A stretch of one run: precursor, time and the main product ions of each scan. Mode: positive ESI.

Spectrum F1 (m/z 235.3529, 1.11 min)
s [over 33%] | 136.0899, 157.1287, 159.0815, 175.1248, 189.1299, 191.0720, 203.1001, 217.0392
m [8 to 33%] | 119.0973, 131.1279, 133.1001, 147.0858, 161.1129, 176.1023, 179.1526, 185.0645, 187.1416, 193.0448, 207.1248
w [up to 8%] | 105.0843, 141.0519, 142.1616, 144.1115, 144.9289, 151.0043, 152.9979, 159.9963, 163.1567, 164.9788, 169.0599, 199.0811, 202.1333, 204.1152, 205.0841, 217.9383, 230.9044

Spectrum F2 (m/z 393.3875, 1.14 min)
s [over 33%] | 268.1236
m [8 to 33%] | 149.0140, 149.9755, 199.1200, 209.0104, 227.1389, 235.1329, 251.0779, 267.0882, 269.1096, 281.1706, 334.1395, 335.2010, 355.8659, 370.0401, 373.9964, 375.0829, 375.3945, 376.3043, 377.2779
w [up to 8%] | 170.9568, 197.0901, 211.1439, 224.9595, 239.1794, 252.1230, 297.2112, 322.2716, 329.0865, 331.8478, 333.1180, 341.8660, 346.2044, 351.1324, 360.1448, 389.1798

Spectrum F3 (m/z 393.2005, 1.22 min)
s [over 33%] | 267.1437, 268.1264, 269.1003
m [8 to 33%] | 148.9994, 166.9924, 171.0929, 211.1185, 213.1257, 253.0822, 258.9793, 278.7884, 279.1416, 333.1172, 335.2440, 347.9561, 374.0444, 374.9861, 376.2111, 377.1798
w [up to 8%] | 212.0808, 223.0564, 225.0268, 273.0844, 279.9840, 291.1589, 292.9018, 295.1109, 309.2914, 327.1650, 329.7794, 331.1233, 331.7814, 351.3683, 351.8868, 357.9083, 363.9595

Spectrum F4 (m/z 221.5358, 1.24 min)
s [over 33%] | 111.0266, 161.2122, 184.0220, 205.0533
m [8 to 33%] | 125.0828, 160.9891, 175.1402, 178.0224, 199.2083, 201.0829, 201.9514, 203.0524, 203.8029, 219.9600
w [up to 8%] | 102.1042, 190.9895

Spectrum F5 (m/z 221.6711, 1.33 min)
s [over 33%] | 106.1469, 111.0770, 121.1154, 162.8658, 175.1777, 179.0524, 193.0054, 198.9595, 205.1152
m [8 to 33%] | 134.9586, 147.0829, 178.0822, 203.0529, 204.1466
w [up to 8%] | 138.0791, 202.1033

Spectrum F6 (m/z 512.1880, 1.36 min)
s [over 33%] | 420.0279, 493.9584, 495.0172
m [8 to 33%] | 269.9641, 270.9883, 288.9699, 316.9971, 317.9769, 329.9966, 367.8862, 376.0042, 378.0448, 379.9693, 389.0284, 389.9749, 392.0295, 393.9082, 421.0038, 449.9995, 475.9211, 493.0698, 493.4099
w [up to 8%] | 287.9698, 330.9303, 347.9510, 379.0202, 388.0327, 393.0249, 401.6967, 413.9505, 422.0292, 431.9678, 451.9391, 476.1482, 494.6594, 496.1182

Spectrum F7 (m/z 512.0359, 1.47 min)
s [over 33%] | 419.9818, 494.0087, 494.9891
m [8 to 33%] | 214.8969, 259.0612, 269.8958, 270.9632, 277.9879, 288.9621, 305.9377, 316.9391, 317.9604, 347.9234, 349.8962, 375.9705, 378.0806, 378.9639, 387.9876, 389.0022, 389.4659, 389.9700, 391.0441, 394.9207, 414.1295, 421.0794, 432.0291, 438.0449, 449.1342, 449.9579, 451.9706, 469.8646, 475.9442, 492.0858, 492.8527, 493.1489, 493.5465

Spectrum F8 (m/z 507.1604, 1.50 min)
s [over 33%] | 265.0111
m [8 to 33%] | 265.9985, 334.1097, 335.0413, 390.0450, 394.0183, 406.0038, 406.9038, 443.0581, 445.0734, 462.1406, 465.9942, 467.9441, 470.0734, 471.0607, 471.9514, 487.9240, 490.0548, 490.9920
w [up to 8%] | 255.1155, 263.9502, 332.1693, 361.9476, 363.8908, 403.9300, 425.1133, 432.0507, 441.2743, 445.9458, 448.0800, 459.9700, 461.9277, 464.0148, 471.4006, 489.0690, 489.2943

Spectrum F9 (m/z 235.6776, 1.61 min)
s [over 33%] | 157.1232, 159.1188, 175.1080, 176.0509, 185.0885, 189.0796, 191.0941, 203.0756
m [8 to 33%] | 105.1411, 117.1365, 119.0285, 131.1039, 139.0453, 147.0191, 160.0552, 161.0799, 193.1628, 207.0611, 217.0268
w [up to 8%] | 110.9738, 123.0956, 133.0100, 136.9805, 144.0895, 148.9751, 151.0334, 154.9796, 162.0871, 165.0382, 176.9951, 179.0788, 188.0549, 192.0484, 199.1207, 215.9023, 216.0833

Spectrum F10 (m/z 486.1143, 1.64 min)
s [over 33%] | 412.9331, 423.0529, 425.0401, 430.9732, 448.9692, 468.2060, 468.9929
m [8 to 33%] | 270.0179, 274.9896, 314.0539, 320.9914, 338.1780, 340.9670, 354.1227, 365.9443, 381.9812, 383.9252, 385.0648, 393.0566, 394.9818, 401.9134, 407.0372, 411.9436, 422.0107, 423.9905, 424.1607, 426.0437, 439.0736, 440.0142, 449.9893, 450.8570, 451.0815, 456.9534, 466.1791, 467.2987, 469.9793

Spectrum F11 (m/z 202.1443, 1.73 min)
s [over 33%] | 162.0609
m [8 to 33%] | 150.0390, 158.9618, 185.0248
w [up to 8%] | 149.1244, 172.1474, 173.0843, 175.1468, 176.7855, 181.1552, 185.2262

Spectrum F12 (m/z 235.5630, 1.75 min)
s [over 33%] | 147.0666, 159.0852, 175.0855, 176.1514, 185.0318, 189.1054, 191.1040, 203.0614, 207.0952, 217.1197
m [8 to 33%] | 119.0430, 131.0493, 139.0714, 149.0263, 151.0540, 157.0562, 161.0847, 167.0291, 176.9961, 179.0523, 190.0092, 193.0406
w [up to 8%] | 107.1406, 111.1007, 127.0382, 130.0840, 135.0439, 144.1315, 160.1194, 163.0613, 165.0277, 173.0218, 193.1945, 199.0784, 203.2548, 231.9601

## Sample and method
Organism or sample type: Fungi
MS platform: amaZon X
Preparation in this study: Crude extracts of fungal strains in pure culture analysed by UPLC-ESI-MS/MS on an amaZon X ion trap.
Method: UPLC-ESI-MS/MS, amaZon X
Setting: root endosphere isolate
Material: crude extract of pure fungal culture
Data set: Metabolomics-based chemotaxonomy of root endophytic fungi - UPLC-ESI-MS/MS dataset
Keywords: Endophytes, Fungi
Accession: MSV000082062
